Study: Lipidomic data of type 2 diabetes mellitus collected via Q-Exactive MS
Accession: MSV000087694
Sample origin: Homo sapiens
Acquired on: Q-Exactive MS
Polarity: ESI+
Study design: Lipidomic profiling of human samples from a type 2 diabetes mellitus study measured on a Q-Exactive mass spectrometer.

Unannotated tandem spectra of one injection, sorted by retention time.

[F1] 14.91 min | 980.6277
184.073 100
786.599 30
86.097 15
125.000 9
787.602 5

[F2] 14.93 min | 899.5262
195.036 100
116.968 92
237.082 81
134.978 7
152.989 3

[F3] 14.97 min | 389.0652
195.036 100
116.968 83
328.081 51
329.084 10
327.077 9
233.036 5
234.039 4
154.073 4
371.055 4
252.050 3

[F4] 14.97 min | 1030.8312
368.388 100
184.073 60
836.614 20
86.097 14
369.392 8
125.000 6
837.619 6
146.982 6
835.606 6
367.417 4

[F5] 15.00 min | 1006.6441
184.073 100
812.615 29
86.097 16
125.000 10
813.618 5

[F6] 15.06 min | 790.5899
596.561 100
184.073 71
298.274 40
280.263 37
242.247 21
185.077 17
316.284 16
116.968 15
597.564 15
86.097 13

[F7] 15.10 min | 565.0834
195.036 100
371.054 69
116.968 61
329.007 9
310.995 6
268.949 6
240.268 5
89.060 4
118.984 4
372.059 4

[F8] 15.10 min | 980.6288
184.073 100
786.599 29
86.097 17
125.000 9
787.603 5

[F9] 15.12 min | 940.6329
184.073 100
746.605 24
86.097 15
125.000 9
747.609 4

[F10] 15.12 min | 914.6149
184.073 100
720.589 25
86.097 14
125.000 8
721.594 4

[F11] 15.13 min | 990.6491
184.073 100
796.620 29
86.097 16
125.000 10
797.624 5

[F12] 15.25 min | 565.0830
195.036 100
371.054 66
116.968 60
329.007 9
310.996 7
268.949 7
118.984 4
372.058 4
184.856 4
353.044 3

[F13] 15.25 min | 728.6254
534.597 100
535.600 18
339.289 11
337.273 5
69.071 4
390.276 4
83.086 4
81.070 4
95.086 3

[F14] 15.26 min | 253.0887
59.061 100
116.968 65
108.927 56
195.036 46
168.984 43
132.963 18
126.937 10
150.956 7
193.003 5
211.031 5

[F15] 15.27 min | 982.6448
184.073 100
788.615 25
86.097 16
125.000 9
789.618 5

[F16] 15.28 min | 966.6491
184.073 100
772.620 28
86.097 15
125.000 9
773.624 6

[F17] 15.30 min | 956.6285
184.073 100
762.599 24
86.097 15
125.000 9
763.604 5

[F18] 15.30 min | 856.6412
184.073 100
86.097 19
856.642 10
125.000 9
195.036 7
60.081 3
116.968 3

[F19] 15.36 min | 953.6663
184.073 100
759.637 16
86.097 15
125.000 8
760.640 3

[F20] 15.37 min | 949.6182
268.299 100
639.320 77
331.130 48
433.153 40
377.091 37
175.015 29
117.010 26
583.258 24
83.050 21
387.193 16

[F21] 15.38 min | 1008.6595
184.073 100
814.631 25
86.097 16
125.000 9
185.077 5
815.633 5

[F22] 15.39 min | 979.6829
184.073 100
86.097 15
785.652 15
125.000 9

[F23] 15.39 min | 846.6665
184.073 100
86.097 17
788.614 12
125.000 9
60.081 3

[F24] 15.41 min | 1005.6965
184.073 100
811.669 17
86.097 16
125.000 10
988.655 5
331.130 5
181.026 5
433.153 4
369.182 4
83.050 4

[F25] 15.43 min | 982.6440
184.073 100
788.615 24
86.097 15
125.000 9
789.618 5
185.077 5

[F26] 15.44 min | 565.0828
195.036 100
371.054 68
116.968 61
89.060 9
329.007 8
268.950 7
310.996 7
118.983 4
159.015 4
184.856 3

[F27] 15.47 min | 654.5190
654.519 100
618.542 49
320.255 10
619.546 7
280.263 6
298.273 5
596.559 4
242.247 3
356.234 2
600.530 2

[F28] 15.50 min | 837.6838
184.073 100
86.097 22
146.982 12
125.000 10
128.071 4
60.082 3

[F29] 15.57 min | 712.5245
712.523 100
676.547 21
378.261 16
464.333 5
658.537 5
677.551 4
360.247 3
166.047 2
414.238 2
95.086 2

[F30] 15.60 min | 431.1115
195.036 100
116.968 97
237.083 74
134.979 7
152.989 4
92.019 3

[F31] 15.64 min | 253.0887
59.061 100
116.968 52
108.927 49
195.036 41
168.984 35
132.963 14
126.937 9
211.031 5
193.003 5
150.955 5

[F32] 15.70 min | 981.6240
195.036 100
116.968 73
184.073 16

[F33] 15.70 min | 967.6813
184.073 100
773.652 17
86.097 15
125.000 8
774.640 6

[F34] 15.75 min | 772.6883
536.612 100
184.073 31
537.615 14
195.036 14
116.968 13
237.082 12
86.097 5
284.331 5

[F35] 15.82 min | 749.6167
60.082 100
59.061 51
392.256 18
184.073 13
374.245 5
672.532 5
118.050 3

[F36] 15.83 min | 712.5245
712.524 100
676.547 41
378.262 7
677.553 7
658.537 3
450.320 3
152.032 2
420.310 2
360.252 2
92.020 1

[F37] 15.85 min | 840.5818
195.036 100
116.968 70
184.073 19
86.097 4

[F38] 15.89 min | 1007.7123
184.073 100
813.682 18
86.097 15
125.000 9
814.685 3

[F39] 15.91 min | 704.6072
59.061 100
374.245 21
184.073 13
136.016 11
628.540 6
406.276 5
81.071 4
100.040 4
95.086 4
109.101 3

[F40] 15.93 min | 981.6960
184.073 100
787.667 18
86.097 15
125.000 9
788.671 4

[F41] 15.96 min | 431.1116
195.036 100
116.968 94
237.083 74
134.978 8
92.019 4
92.025 4

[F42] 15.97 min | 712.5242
712.524 100
676.547 47
677.551 9
378.260 7
95.086 2
81.071 2
67.055 2
439.340 2

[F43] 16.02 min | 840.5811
195.036 100
116.968 83
184.073 62
646.552 28
86.097 10
125.000 6
348.266 5
647.555 5
74.061 4
316.240 4

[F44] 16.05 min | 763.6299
59.061 100
60.082 75
406.261 19
374.236 5
100.040 5
132.065 3
184.073 3

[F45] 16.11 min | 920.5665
726.540 100
690.563 31
217.018 26
727.541 16
184.073 15
156.138 7
195.036 6
98.097 6
392.276 5
691.564 4

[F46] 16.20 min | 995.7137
184.073 100
801.683 19
86.097 14
125.000 9
802.684 4

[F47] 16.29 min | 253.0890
59.061 100
108.927 53
116.968 50
195.036 48
168.984 33
132.963 13
126.937 9
211.031 4
150.955 4

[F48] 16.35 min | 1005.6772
324.362 100
639.320 81
433.154 51
331.130 49
377.091 39
175.015 35
583.258 31
117.010 31
83.050 24
147.021 17

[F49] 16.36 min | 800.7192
564.644 100
184.073 37
565.647 20
195.036 16
116.968 15
237.083 11
86.097 6

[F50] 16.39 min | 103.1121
61.029 100
53.003 33
74.097 17
60.045 13
58.066 12
59.050 7
60.082 4
92.021 4
67.990 4
60.053 4

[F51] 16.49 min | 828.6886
184.073 100
264.268 40
86.097 17
591.662 16
195.036 14
116.968 10
125.000 10
252.268 9
630.616 6
592.667 6

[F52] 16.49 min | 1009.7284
184.073 100
815.699 19
86.097 15
125.000 9
816.702 3

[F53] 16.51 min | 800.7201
184.073 100
564.644 85
86.097 16
565.647 16
195.036 14
116.968 13
237.083 12
125.000 9
60.082 5

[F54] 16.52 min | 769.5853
128.071 100
471.298 62
141.066 15
489.308 9
60.082 9
472.301 7
769.582 6
299.213 4
70.066 4
184.073 3

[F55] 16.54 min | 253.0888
59.061 100
116.968 47
195.036 46
108.927 41
168.984 31
132.963 10
126.937 6
150.956 3

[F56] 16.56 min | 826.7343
590.659 100
195.036 29
116.968 23
591.663 19
237.083 14
184.073 12
59.061 11

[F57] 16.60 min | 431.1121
195.036 100
116.968 91
237.083 78
134.978 7
152.989 4

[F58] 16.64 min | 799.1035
217.018 100
411.046 23
184.073 11

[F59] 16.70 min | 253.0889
59.061 100
108.927 50
116.968 48
195.036 41
168.984 36
132.963 12
126.937 7
92.021 5
193.002 4
211.031 3

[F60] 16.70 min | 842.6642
195.036 100
116.968 70
184.073 23
268.299 11
86.097 4

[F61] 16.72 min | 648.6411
268.299 100
262.252 23
311.305 15
588.607 10
269.303 6
630.617 6
83.086 6
69.071 4
97.102 4
57.071 3

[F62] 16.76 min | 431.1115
116.968 100
195.036 97
237.083 77
134.978 6

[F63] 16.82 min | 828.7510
592.675 100
184.073 44
195.036 18
116.968 16
593.678 16
237.083 14
86.097 7
125.000 4

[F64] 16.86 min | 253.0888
59.061 100
108.927 58
116.968 56
195.036 47
168.984 41
132.963 15
126.937 8
211.030 6
150.955 6
193.003 4

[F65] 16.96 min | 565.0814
195.036 100
371.054 64
116.968 63
329.006 9
268.949 7
310.996 6
268.300 5
118.984 4
240.268 4
372.057 3

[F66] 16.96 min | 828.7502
592.674 100
195.036 18
593.678 16
116.968 15
237.083 13

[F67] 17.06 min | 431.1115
195.036 100
116.968 91
237.083 87
134.978 8
152.989 4

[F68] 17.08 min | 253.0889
59.061 100
108.927 65
116.968 53
168.984 47
195.036 46
132.963 17
126.937 9
150.956 6
211.031 5
193.004 4

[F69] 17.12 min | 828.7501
592.674 100
195.036 59
116.968 45
237.083 18
184.073 18
593.678 15
591.662 11
95.086 4
71.086 3
69.071 3

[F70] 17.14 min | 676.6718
296.331 100
339.336 14
616.638 11
268.299 10
297.335 8
324.362 8
290.284 7
69.071 6
83.086 5
262.253 5

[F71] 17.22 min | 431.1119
195.036 100
116.968 94
237.083 77
134.979 7
152.989 3
238.086 3

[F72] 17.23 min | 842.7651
606.691 100
195.036 21
116.968 18
607.694 16
237.083 15
184.073 10
95.086 5
81.070 4
67.055 4
71.086 4

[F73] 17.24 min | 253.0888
59.061 100
108.927 62
116.968 49
168.984 47
195.036 42
132.963 13
126.937 9
211.031 5
150.956 4
134.978 3

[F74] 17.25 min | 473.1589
116.968 100
195.036 98
237.083 89
134.978 8
59.061 5
152.989 3
413.264 3

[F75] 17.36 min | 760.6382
60.082 100
184.073 71
59.061 40
195.036 12
86.097 11
116.968 9
185.076 6
125.000 5

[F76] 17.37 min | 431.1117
195.036 100
116.968 91
237.083 68
134.979 7
152.989 4

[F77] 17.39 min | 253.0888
59.061 100
108.927 59
116.968 53
195.036 43
168.984 41
126.937 11
132.963 11
211.031 5
193.003 4
150.956 4

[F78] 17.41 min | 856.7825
620.706 100
195.036 19
621.709 19
116.968 16
237.083 14
68.968 5

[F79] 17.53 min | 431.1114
195.036 100
116.968 91
237.083 86
134.978 7
152.989 4

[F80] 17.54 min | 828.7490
592.675 100
593.678 17
116.968 10
284.331 10
195.036 9
71.086 8
184.073 7
81.070 5
237.083 5
340.393 5

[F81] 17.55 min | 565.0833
195.036 100
371.054 68
116.968 59
329.007 9
268.949 8
310.996 6
118.984 4
159.015 4
353.044 4
372.056 3

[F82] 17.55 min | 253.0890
59.061 100
108.927 59
116.968 48
195.036 43
168.984 42
132.963 13
126.937 11
211.031 5
150.956 5
193.002 4

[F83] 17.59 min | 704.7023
324.362 100
367.368 16
644.670 12
325.365 8
69.071 5
83.086 5
97.102 3

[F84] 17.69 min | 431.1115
195.036 100
116.968 98
237.083 77
134.979 7
152.989 3

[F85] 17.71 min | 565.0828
195.036 100
371.054 69
116.968 56
329.007 9
268.949 7
310.996 6
118.984 4
184.856 3
159.015 3

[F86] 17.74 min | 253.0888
59.061 100
108.927 58
116.968 49
168.984 47
195.036 44
132.963 13
126.937 11
211.031 5
150.955 4
92.023 4

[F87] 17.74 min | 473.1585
116.968 100
195.036 92
237.083 73
134.979 6
152.989 4
413.267 4

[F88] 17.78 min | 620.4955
195.036 100
116.968 67
426.466 6
57.071 5
71.086 4

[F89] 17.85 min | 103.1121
61.029 100
74.097 37
53.003 29
60.045 20
92.020 19
58.066 16
60.053 13
59.050 10
60.082 8
84.081 4

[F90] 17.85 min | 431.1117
195.036 100
116.968 94
237.083 77
134.979 7
152.989 3

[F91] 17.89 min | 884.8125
648.737 100
649.740 19
195.036 17
237.082 15
116.968 12
72.083 5
340.393 4

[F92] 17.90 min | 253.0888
59.061 100
116.968 49
195.036 42
108.927 42
168.984 31
132.963 12
126.937 7
211.030 4
150.956 3

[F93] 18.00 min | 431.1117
195.036 100
116.968 93
237.083 78
134.978 5
196.040 3

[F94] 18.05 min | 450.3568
60.082 100
59.061 33
149.023 25
71.086 13
85.102 7
57.071 6
150.027 4

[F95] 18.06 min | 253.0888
59.061 100
108.927 50
116.968 48
195.036 44
168.984 37
132.963 13
126.937 9
211.030 5
193.003 3

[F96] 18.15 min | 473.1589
195.036 100
116.968 88
237.083 86
92.022 8
134.978 6
152.989 4
238.086 3

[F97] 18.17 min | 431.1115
195.036 100
116.968 92
237.083 72
134.978 6
152.989 3

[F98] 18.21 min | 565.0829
195.036 100
371.054 67
116.968 55
329.007 8
268.949 8
310.996 6
118.984 4
372.056 4
159.015 3

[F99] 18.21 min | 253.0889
59.061 100
108.927 49
116.968 44
195.036 43
168.984 36
132.963 13
126.937 7
211.031 6
150.956 3
193.004 3

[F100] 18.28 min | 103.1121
61.029 100
53.003 34
60.045 17
59.050 14
92.020 14
60.053 13
74.097 9
58.066 9
